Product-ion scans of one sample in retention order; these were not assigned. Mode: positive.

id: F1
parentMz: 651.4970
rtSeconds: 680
mz: [629.096,648.108,648.348,648.445,648.775,649.111,649.406,649.450,649.511,649.588,651.497]
intensity: [3,45,4,54,34,14,6,13,5,3,100]

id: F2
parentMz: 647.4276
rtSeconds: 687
mz: [264.271,331.203,389.258,409.266,417.253,438.284,496.331,505.332,563.364,583.397,621.423,632.082,632.411,647.423]
intensity: [10,5,7,8,4,4,9,6,4,4,6,5,6,100]

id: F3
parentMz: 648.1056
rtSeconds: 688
mz: [87.045,117.092,331.202,380.249,389.251,409.767,447.297,496.332,505.332,506.325,563.381,632.082,632.416,648.106]
intensity: [1,1,1,1,1,1,2,1,1,1,1,2,1,100]

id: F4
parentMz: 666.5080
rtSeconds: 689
mz: [598.518,599.522,600.524]
intensity: [100,37,10]

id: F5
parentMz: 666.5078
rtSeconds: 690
mz: [598.519,599.523,600.523]
intensity: [100,35,8]

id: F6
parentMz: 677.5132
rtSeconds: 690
mz: [101.072,184.072,237.108,274.255,406.260,408.278,454.280,598.508,614.450,632.466,633.463,634.446,677.514]
intensity: [12,8,5,4,8,6,7,5,7,17,10,6,100]

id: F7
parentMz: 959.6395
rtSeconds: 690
mz: [175.130,200.123,417.252,591.368,649.416,707.459,737.500,765.497,823.544,881.582,936.633,957.147,957.654,959.642]
intensity: [2,1,2,2,3,1,1,2,2,2,2,2,2,100]

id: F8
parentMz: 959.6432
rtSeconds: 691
mz: [175.136,475.296,591.375,649.415,707.453,765.495,957.144,957.663,959.641]
intensity: [1,1,2,3,2,1,2,3,100]

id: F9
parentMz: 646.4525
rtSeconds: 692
mz: [115.965,117.089,175.135,351.226,380.758,389.255,409.772,438.285,447.293,621.431,632.090,632.424,632.755,632.949]
intensity: [28,36,33,32,28,54,32,31,31,49,62,100,74,32]

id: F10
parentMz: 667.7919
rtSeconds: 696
mz: [467.296,667.787]
intensity: [4,100]

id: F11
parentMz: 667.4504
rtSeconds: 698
mz: [447.297,481.308,647.413,651.431,651.774,664.565,665.568,667.449]
intensity: [2,2,2,2,4,7,6,100]

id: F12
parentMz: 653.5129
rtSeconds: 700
mz: [257.228,274.252,275.241,636.579,650.541,653.514]
intensity: [11,21,4,5,4,100]

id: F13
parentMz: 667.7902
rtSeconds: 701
mz: [311.293,389.251,447.290,467.306,475.287,525.343,533.329,651.436,651.772,652.092,652.440,664.566,665.570,667.789]
intensity: [1,1,2,1,1,1,1,2,2,2,1,5,3,100]

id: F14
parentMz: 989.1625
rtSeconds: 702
mz: [87.044,175.134,186.123,255.159,737.510,986.188,986.670,989.164]
intensity: [2,3,2,3,2,4,3,100]

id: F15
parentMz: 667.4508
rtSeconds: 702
mz: [313.197,423.268,447.289,467.307,467.812,510.566,533.338,621.413,651.437,651.770,652.105,664.563,665.571,667.453]
intensity: [1,1,1,1,1,1,1,1,3,2,1,3,3,100]

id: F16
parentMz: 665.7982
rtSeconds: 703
mz: [331.213,342.222,389.255,409.264,417.246,447.291,467.306,467.806,525.347,554.376,563.370,651.434,651.769,652.103]
intensity: [30,34,37,38,33,32,32,29,28,28,30,34,100,49]

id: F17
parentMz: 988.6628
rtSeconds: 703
mz: [475.290,533.323,881.581,988.661]
intensity: [2,2,2,100]

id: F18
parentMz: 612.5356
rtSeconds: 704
mz: [611.380,611.896,612.381,612.534]
intensity: [9,7,3,100]

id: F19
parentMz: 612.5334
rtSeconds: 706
mz: [609.416,612.536]
intensity: [3,100]

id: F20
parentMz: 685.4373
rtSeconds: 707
mz: [685.437]
intensity: [100]

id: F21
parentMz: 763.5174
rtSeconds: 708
mz: [101.071,102.075,184.074,623.505,760.588]
intensity: [100,5,23,10,4]

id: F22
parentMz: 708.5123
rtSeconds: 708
mz: [439.204,495.268,496.271,551.331,552.335,607.393,608.393,609.401,663.454,664.459,665.462,706.141,706.479,708.515]
intensity: [8,62,19,86,29,100,40,6,97,42,14,5,5,13]

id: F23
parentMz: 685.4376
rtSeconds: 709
mz: [685.438]
intensity: [100]

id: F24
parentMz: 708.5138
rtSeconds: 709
mz: [439.204,495.268,496.269,551.330,552.335,553.342,607.393,608.396,609.399,663.455,664.458,665.460,705.472,708.508]
intensity: [9,56,24,97,32,7,100,44,8,94,48,9,7,11]

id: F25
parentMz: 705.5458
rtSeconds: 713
mz: [292.262,495.270,551.329,607.389,638.550,639.552,640.550,663.461,686.454,686.791,705.542]
intensity: [4,5,4,5,76,26,4,5,4,7,100]

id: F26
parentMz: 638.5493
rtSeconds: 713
mz: [638.551]
intensity: [100]

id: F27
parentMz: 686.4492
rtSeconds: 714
mz: [394.241,423.768,452.284,481.312,670.784,671.110,671.454,683.438,684.440,686.451]
intensity: [1,1,2,2,4,3,4,3,2,100]

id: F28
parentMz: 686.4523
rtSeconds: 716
mz: [339.285,351.229,389.255,476.295,568.372,670.781,671.115,671.457,683.433,684.437,686.451]
intensity: [2,2,2,2,1,5,4,2,3,2,100]

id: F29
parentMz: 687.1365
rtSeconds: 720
mz: [351.225,409.272,438.296,438.785,467.316,525.351,539.852,554.375,615.504,670.783,671.116,679.463,685.437,687.138]
intensity: [1,1,1,1,1,1,1,1,1,1,3,1,17,100]

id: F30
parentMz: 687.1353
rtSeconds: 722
mz: [409.267,438.278,448.291,467.311,496.331,505.346,524.359,525.359,670.780,671.120,671.454,684.456,685.435,687.137]
intensity: [1,1,1,1,1,2,1,1,2,1,1,1,11,100]

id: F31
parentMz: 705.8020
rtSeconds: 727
mz: [539.354,686.797,687.135,687.471,690.462,690.791,702.592,705.801]
intensity: [3,12,5,6,7,4,3,100]

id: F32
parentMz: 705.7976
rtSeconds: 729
mz: [510.332,533.333,640.566,641.515,641.568,686.811,687.146,687.473,690.462,690.517,690.793,705.802]
intensity: [3,3,21,4,7,3,4,3,5,2,5,100]

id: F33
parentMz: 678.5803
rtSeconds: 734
mz: [184.072,675.524,678.581]
intensity: [2,1,100]

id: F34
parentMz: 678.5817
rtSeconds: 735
mz: [184.074,678.580]
intensity: [2,100]

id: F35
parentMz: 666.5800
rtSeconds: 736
mz: [283.267,666.583]
intensity: [4,100]

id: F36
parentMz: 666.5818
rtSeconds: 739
mz: [665.554,666.582,666.770]
intensity: [4,100,13]

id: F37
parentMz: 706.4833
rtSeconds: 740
mz: [380.250,409.265,447.305,467.308,496.326,525.344,551.322,621.416,690.471,704.606,706.485]
intensity: [1,1,1,1,2,2,1,2,1,1,100]

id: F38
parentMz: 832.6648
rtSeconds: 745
mz: [184.071,761.539,830.596,832.666]
intensity: [3,2,2,100]

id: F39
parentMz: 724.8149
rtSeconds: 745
mz: [685.436,686.441,706.148,706.488,706.808,709.475,709.815,710.153,724.813]
intensity: [15,6,14,10,6,7,8,8,100]

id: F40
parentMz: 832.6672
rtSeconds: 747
mz: [184.078,832.665]
intensity: [1,100]

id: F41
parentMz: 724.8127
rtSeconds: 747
mz: [394.243,685.442,706.485,709.810,721.474,724.813]
intensity: [4,9,4,7,5,100]

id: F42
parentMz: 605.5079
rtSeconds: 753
mz: [222.219,236.236,250.256,268.265,602.538,603.418,603.501,605.515]
intensity: [11,9,22,5,5,9,6,100]

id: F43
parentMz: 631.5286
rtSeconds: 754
mz: [250.253,628.570,628.759,629.568,631.529]
intensity: [4,16,2,10,100]

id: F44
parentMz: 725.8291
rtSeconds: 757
mz: [525.360,654.570,655.585,685.439,686.434,725.829]
intensity: [7,10,9,21,7,100]

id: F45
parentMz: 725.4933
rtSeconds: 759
mz: [654.578,655.585,685.433,704.473,725.495]
intensity: [7,7,10,3,100]

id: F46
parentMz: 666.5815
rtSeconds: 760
mz: [510.566,666.581]
intensity: [2,100]

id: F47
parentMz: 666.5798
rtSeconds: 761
mz: [510.560,666.581]
intensity: [1,100]

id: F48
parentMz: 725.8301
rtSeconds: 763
mz: [322.193,409.271,666.574,667.575,685.440,725.829]
intensity: [2,2,8,2,3,100]

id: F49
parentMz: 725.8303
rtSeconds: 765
mz: [339.157,357.165,467.302,554.372,666.582,667.585,685.386,685.436,725.830]
intensity: [2,4,2,2,5,3,2,5,100]

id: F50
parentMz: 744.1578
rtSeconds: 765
mz: [184.073,725.467,725.834,741.428,742.492,744.156]
intensity: [12,12,14,6,7,100]

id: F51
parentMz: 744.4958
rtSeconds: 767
mz: [184.073,725.482,725.826,726.169,729.157,744.493]
intensity: [10,6,12,8,6,100]

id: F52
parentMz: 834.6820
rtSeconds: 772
mz: [834.504,834.679]
intensity: [4,100]

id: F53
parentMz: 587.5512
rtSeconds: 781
mz: [519.259,587.549]
intensity: [1,100]

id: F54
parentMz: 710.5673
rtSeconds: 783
mz: [642.581,643.583,644.580]
intensity: [100,49,11]

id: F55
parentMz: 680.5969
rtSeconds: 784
mz: [184.072,677.348,677.410,678.408,678.514,680.596]
intensity: [7,1,4,3,1,100]

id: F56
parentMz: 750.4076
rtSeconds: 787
mz: [184.072,359.257,385.273,680.595,681.593,709.381,710.384,711.382,712.384]
intensity: [14,11,5,10,4,100,49,54,19]

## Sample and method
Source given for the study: food metagenome
Instrument: maXis
Study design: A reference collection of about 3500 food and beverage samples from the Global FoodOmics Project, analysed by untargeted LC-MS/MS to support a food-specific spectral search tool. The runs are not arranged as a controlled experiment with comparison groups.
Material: food and beverage
Method: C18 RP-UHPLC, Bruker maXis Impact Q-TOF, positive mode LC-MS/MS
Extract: ethanol
Title: Global Foodomics dataset 3500
